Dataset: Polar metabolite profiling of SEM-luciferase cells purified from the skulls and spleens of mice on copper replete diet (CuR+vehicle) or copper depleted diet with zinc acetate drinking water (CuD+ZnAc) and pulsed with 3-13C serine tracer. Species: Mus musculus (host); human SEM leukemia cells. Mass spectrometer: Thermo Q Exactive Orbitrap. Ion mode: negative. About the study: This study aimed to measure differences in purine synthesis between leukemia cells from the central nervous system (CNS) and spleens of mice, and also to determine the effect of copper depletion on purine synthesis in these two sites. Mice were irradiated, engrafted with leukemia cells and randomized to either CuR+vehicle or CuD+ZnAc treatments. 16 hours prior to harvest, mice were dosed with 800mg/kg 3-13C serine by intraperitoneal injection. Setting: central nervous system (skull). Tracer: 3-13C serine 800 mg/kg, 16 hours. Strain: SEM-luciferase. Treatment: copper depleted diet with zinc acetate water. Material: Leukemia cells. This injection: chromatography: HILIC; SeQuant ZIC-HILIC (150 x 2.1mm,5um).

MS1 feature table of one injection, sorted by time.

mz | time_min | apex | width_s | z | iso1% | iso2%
443.039 | 2.12 | 4.5e5 | 9 | - | - | -
315.183 | 2.12 | 3.6e5 | 8 | - | - | -
389.129 | 2.12 | 3.5e5 | 11 | - | - | -
315.024 | 2.12 | 3.1e5 | 13 | - | - | -
165.041 | 2.14 | 1.6e6 | 18 | - | - | -
197.997 | 2.14 | 1.4e6 | 9 | - | - | -
438.103 | 2.14 | 1.1e6 | 10 | 2 | 46 | -
295.899 | 2.14 | 1.1e6 | 8 | - | - | -
187.135 | 2.14 | 7.0e5 | 15 | - | - | -
438.993 | 2.14 | 6.1e5 | 40 | - | - | -
199.994 | 2.14 | 5.1e5 | 7 | - | - | -
457.267 | 2.14 | 4.8e5 | 11 | - | - | -
487.651 | 2.14 | 4.1e5 | 13 | - | - | -
258.172 | 2.14 | 4.0e5 | 15 | - | - | -
209.010 | 2.14 | 3.7e5 | 5 | - | - | -
215.130 | 2.14 | 3.5e5 | 25 | - | - | -
359.173 | 2.14 | 3.4e5 | 18 | - | - | -
321.002 | 2.14 | 3.3e5 | 28 | - | - | -
197.119 | 2.14 | 3.1e5 | 13 | - | - | -
297.896 | 2.14 | 3.1e5 | 7 | - | - | -
255.161 | 2.14 | 3.0e5 | 28 | - | - | -
561.972 | 2.14 | 3.0e5 | 5 | - | - | -
289.933 | 2.14 | 2.6e5 | 9 | - | - | -
115.077 | 2.16 | 3.3e6 | 3 | 1 | 14 | -
171.103 | 2.16 | 2.4e6 | 13 | - | - | -
163.077 | 2.16 | 9.6e5 | 14 | - | - | -
206.164 | 2.16 | 9.4e5 | 34 | - | - | -
340.189 | 2.16 | 6.4e5 | 8 | - | - | -
201.114 | 2.16 | 6.2e5 | 26 | - | - | -
241.085 | 2.16 | 6.1e5 | 13 | - | - | -
145.087 | 2.16 | 6.0e5 | 9 | - | - | -
375.183 | 2.16 | 5.4e5 | 13 | - | - | -
512.209 | 2.16 | 4.5e5 | 6 | - | - | -
257.177 | 2.16 | 3.8e5 | 32 | - | - | -
213.114 | 2.16 | 3.8e5 | 14 | - | - | -
229.145 | 2.16 | 3.5e5 | 48 | - | - | -
301.146 | 2.16 | 3.1e5 | 13 | - | - | -
212.166 | 2.16 | 2.8e5 | 10 | - | - | -
155.108 | 2.16 | 2.6e5 | 20 | - | - | -
229.109 | 2.16 | 2.6e5 | 9 | - | - | -
120.999 | 2.18 | 4.4e6 | 5 | - | - | -
400.122 | 2.18 | 3.9e6 | 6 | 2 | 50 | -
662.225 | 2.18 | 2.2e6 | 6 | 1 | 33 | -
214.146 | 2.18 | 1.5e6 | 7 | - | - | -
845.246 | 2.18 | 1.2e6 | 6 | - | - | -
157.087 | 2.18 | 1.0e6 | 25 | - | - | -
183.103 | 2.18 | 9.8e5 | 8 | - | - | -
241.145 | 2.18 | 6.3e5 | 24 | - | - | -
531.088 | 2.18 | 5.2e5 | 8 | - | - | -
187.098 | 2.18 | 5.0e5 | 54 | - | - | -
369.215 | 2.18 | 4.9e5 | 10 | - | - | -
217.043 | 2.18 | 4.3e5 | 8 | - | - | -
175.098 | 2.18 | 3.9e5 | 7 | - | - | -
193.992 | 2.18 | 3.8e5 | 45 | - | - | -
502.168 | 2.18 | 3.7e5 | 14 | - | - | -
257.140 | 2.18 | 3.5e5 | 18 | - | - | -
167.018 | 2.18 | 3.3e5 | 15 | - | - | -
255.125 | 2.18 | 3.0e5 | 25 | - | - | -
227.093 | 2.18 | 2.9e5 | 17 | - | - | -
856.613 | 2.18 | 2.3e5 | 10 | - | - | -
106.041 | 2.20 | 4.3e6 | 7 | - | - | -
274.003 | 2.20 | 3.5e6 | 5 | - | - | -
171.068 | 2.20 | 1.5e6 | 6 | - | - | -
173.119 | 2.20 | 1.3e6 | 15 | - | - | -
157.052 | 2.20 | 1.1e6 | 5 | - | - | -
178.984 | 2.20 | 9.3e5 | 5 | - | - | -
243.161 | 2.20 | 7.1e5 | 10 | - | - | -
237.125 | 2.20 | 7.1e5 | 39 | - | - | -
153.022 | 2.20 | 6.5e5 | 7 | - | - | -
199.098 | 2.20 | 5.8e5 | 22 | - | - | -
169.088 | 2.20 | 5.1e5 | 26 | - | - | -
149.061 | 2.20 | 4.4e5 | 14 | - | - | -
330.608 | 2.20 | 3.8e5 | 5 | - | - | -
142.981 | 2.20 | 3.4e5 | 14 | - | - | -
144.976 | 2.20 | 2.4e5 | 14 | - | - | -
202.109 | 2.22 | 1.1e6 | 11 | - | - | -
236.093 | 2.22 | 9.3e5 | 13 | - | - | -
109.041 | 2.22 | 7.4e5 | 9 | - | - | -
664.258 | 2.22 | 5.8e5 | 6 | - | - | -
515.983 | 2.22 | 5.4e5 | 13 | - | - | -
166.958 | 2.22 | 3.6e5 | 47 | - | - | -
206.083 | 2.22 | 3.6e5 | 6 | - | - | -
213.078 | 2.22 | 3.4e5 | 24 | - | - | -
149.036 | 2.22 | 3.4e5 | 10 | - | - | -
153.093 | 2.22 | 3.2e5 | 10 | - | - | -
141.092 | 2.22 | 3.0e5 | 22 | - | - | -
243.124 | 2.22 | 2.7e5 | 29 | - | - | -
127.077 | 2.22 | 2.6e5 | 13 | - | - | -
187.008 | 2.22 | 2.5e5 | 7 | - | - | -
107.037 | 2.24 | 1.7e6 | 5 | - | - | -
172.958 | 2.24 | 8.8e5 | 7 | - | - | -
121.041 | 2.24 | 6.6e5 | 21 | - | - | -
179.072 | 2.24 | 3.3e5 | 18 | - | - | -
236.003 | 2.26 | 1.8e6 | 11 | 1 | 11 | -
277.030 | 2.26 | 1.4e6 | 11 | - | - | -
279.993 | 2.26 | 8.6e5 | 10 | - | - | -
153.023 | 2.26 | 8.4e5 | 9 | - | - | -
197.083 | 2.26 | 4.1e5 | 23 | - | - | -
181.000 | 2.26 | 2.8e5 | 6 | - | - | -
173.010 | 2.26 | 1.7e5 | 8 | - | - | -
126.996 | 2.28 | 3.5e6 | 9 | 1 | 7 | 30
197.013 | 2.28 | 2.8e6 | 10 | 1 | 8 | 31
192.013 | 2.28 | 2.0e6 | 18 | - | - | -
135.030 | 2.28 | 1.3e6 | 59 | - | - | -
165.067 | 2.28 | 5.5e5 | 25 | - | - | -
429.024 | 2.28 | 4.1e5 | 18 | - | - | -
182.038 | 2.28 | 3.6e5 | 15 | - | - | -
169.099 | 2.28 | 2.0e5 | 5 | - | - | -
503.983 | 2.29 | 1.7e6 | 11 | 1 | 23 | -
312.997 | 2.29 | 1.1e6 | 10 | - | - | -
423.967 | 2.29 | 8.1e5 | 8 | - | - | -
125.988 | 2.29 | 7.5e5 | 10 | - | - | -
623.983 | 2.29 | 3.7e5 | 7 | - | - | -
155.072 | 2.29 | 3.5e5 | 37 | - | - | -
137.061 | 2.29 | 3.5e5 | 15 | - | - | -
86.025 | 2.29 | 2.8e5 | 34 | - | - | -
94.993 | 2.29 | 2.6e5 | 10 | - | - | -
116.014 | 2.29 | 1.9e5 | 7 | - | - | -
154.997 | 2.31 | 2.1e5 | 18 | - | - | -
209.991 | 2.33 | 5.6e5 | 11 | - | - | -
133.017 | 2.33 | 5.5e5 | 16 | - | - | -
237.052 | 2.33 | 3.4e5 | 16 | - | - | -
375.250 | 2.33 | 2.8e5 | 15 | - | - | -
178.984 | 2.35 | 1.3e6 | 11 | - | - | -
137.025 | 2.35 | 9.5e5 | 14 | - | - | -
179.004 | 2.35 | 5.5e5 | 11 | - | - | -
172.098 | 2.35 | 5.3e5 | 17 | - | - | -
149.000 | 2.35 | 3.9e5 | 9 | - | - | -
883.540 | 2.35 | 3.2e5 | 9 | - | - | -
165.989 | 2.35 | 2.8e5 | 21 | - | - | -
71.889 | 2.35 | 2.1e5 | 15 | - | - | -
256.156 | 2.35 | 2.1e5 | 9 | - | - | -
134.007 | 2.37 | 7.3e5 | 11 | - | - | -
364.063 | 2.37 | 4.7e5 | 18 | - | - | -
214.964 | 2.37 | 3.8e5 | 8 | - | - | -
135.046 | 2.37 | 3.1e5 | 32 | - | - | -
194.083 | 2.37 | 3.0e5 | 15 | - | - | -
854.598 | 2.37 | 2.5e5 | 8 | - | - | -
554.134 | 2.37 | 2.1e5 | 8 | - | - | -
241.120 | 2.39 | 1.5e6 | 18 | 1 | 16 | -
192.067 | 2.39 | 6.7e5 | 17 | - | - | -
209.003 | 2.39 | 5.0e5 | 8 | - | - | -
279.161 | 2.39 | 2.3e5 | 6 | - | - | -
381.983 | 2.41 | 1.2e6 | 14 | - | - | -
187.062 | 2.41 | 1.1e6 | 13 | - | - | -
131.072 | 2.41 | 8.8e5 | 25 | - | - | -
165.056 | 2.41 | 6.9e5 | 11 | - | - | -
649.989 | 2.41 | 4.3e5 | 20 | - | - | -
193.017 | 2.41 | 4.0e5 | 23 | - | - | -
182.988 | 2.41 | 3.9e5 | 14 | - | - | -
245.040 | 2.41 | 3.5e5 | 28 | - | - | -
195.013 | 2.41 | 3.0e5 | 17 | - | - | -
804.581 | 2.41 | 2.7e5 | 25 | - | - | -
194.006 | 2.41 | 2.7e5 | 18 | - | - | -
85.030 | 2.41 | 2.1e5 | 10 | - | - | -
236.049 | 2.41 | 2.1e5 | 8 | - | - | -
169.985 | 2.41 | 2.0e5 | 11 | - | - | -
126.012 | 2.43 | 1.5e6 | 3 | - | - | -
153.023 | 2.43 | 4.1e5 | 8 | - | - | -
71.890 | 2.43 | 4.0e5 | 22 | - | - | -
368.574 | 2.43 | 3.6e5 | 11 | - | - | -
850.616 | 2.43 | 3.0e5 | 14 | - | - | -
254.014 | 2.43 | 2.7e5 | 9 | - | - | -
132.987 | 2.43 | 2.6e5 | 10 | - | - | -
407.003 | 2.45 | 1.2e6 | 17 | 1 | 24 | -
220.065 | 2.45 | 1.2e6 | 14 | - | - | -
178.999 | 2.45 | 9.9e5 | 20 | - | - | -
185.082 | 2.45 | 8.8e5 | 26 | - | - | -
159.103 | 2.45 | 8.1e5 | 22 | - | - | -
364.992 | 2.45 | 6.3e5 | 30 | - | - | -
446.940 | 2.45 | 4.0e5 | 20 | - | - | -
316.012 | 2.45 | 3.6e5 | 16 | - | - | -
161.010 | 2.45 | 3.1e5 | 16 | - | - | -
411.052 | 2.45 | 2.6e5 | 7 | - | - | -
444.056 | 2.45 | 2.3e5 | 9 | - | - | -
146.025 | 2.45 | 2.3e5 | 8 | - | - | -
172.992 | 2.45 | 2.1e5 | 8 | - | - | -
261.938 | 2.47 | 2.4e6 | 11 | - | - | -
101.061 | 2.47 | 1.6e6 | 16 | - | - | -
648.985 | 2.47 | 1.5e6 | 22 | - | - | -
179.001 | 2.47 | 1.4e6 | 25 | - | - | -
171.067 | 2.47 | 1.2e6 | 20 | - | - | -
468.955 | 2.47 | 9.6e5 | 24 | - | - | -
105.022 | 2.47 | 8.7e5 | 24 | - | - | -
210.024 | 2.47 | 6.9e5 | 16 | - | - | -
143.072 | 2.47 | 5.6e5 | 31 | - | - | -
163.986 | 2.47 | 4.6e5 | 36 | - | - | -
465.110 | 2.47 | 4.5e5 | 15 | - | - | -
178.929 | 2.47 | 4.0e5 | 30 | - | - | -
147.057 | 2.47 | 3.4e5 | 9 | - | - | -
144.976 | 2.47 | 2.7e5 | 14 | - | - | -
421.228 | 2.47 | 2.7e5 | 22 | - | - | -
166.993 | 2.47 | 2.4e5 | 6 | - | - | -
108.022 | 2.47 | 2.3e5 | 14 | - | - | -
279.234 | 2.47 | 2.3e5 | 18 | - | - | -
223.134 | 2.47 | 2.3e5 | 16 | - | - | -
213.187 | 2.47 | 2.2e5 | 17 | - | - | -
313.176 | 2.47 | 1.9e5 | 17 | - | - | -
325.167 | 2.47 | 1.8e5 | 10 | - | - | -
126.012 | 2.49 | 2.6e6 | 10 | - | - | -
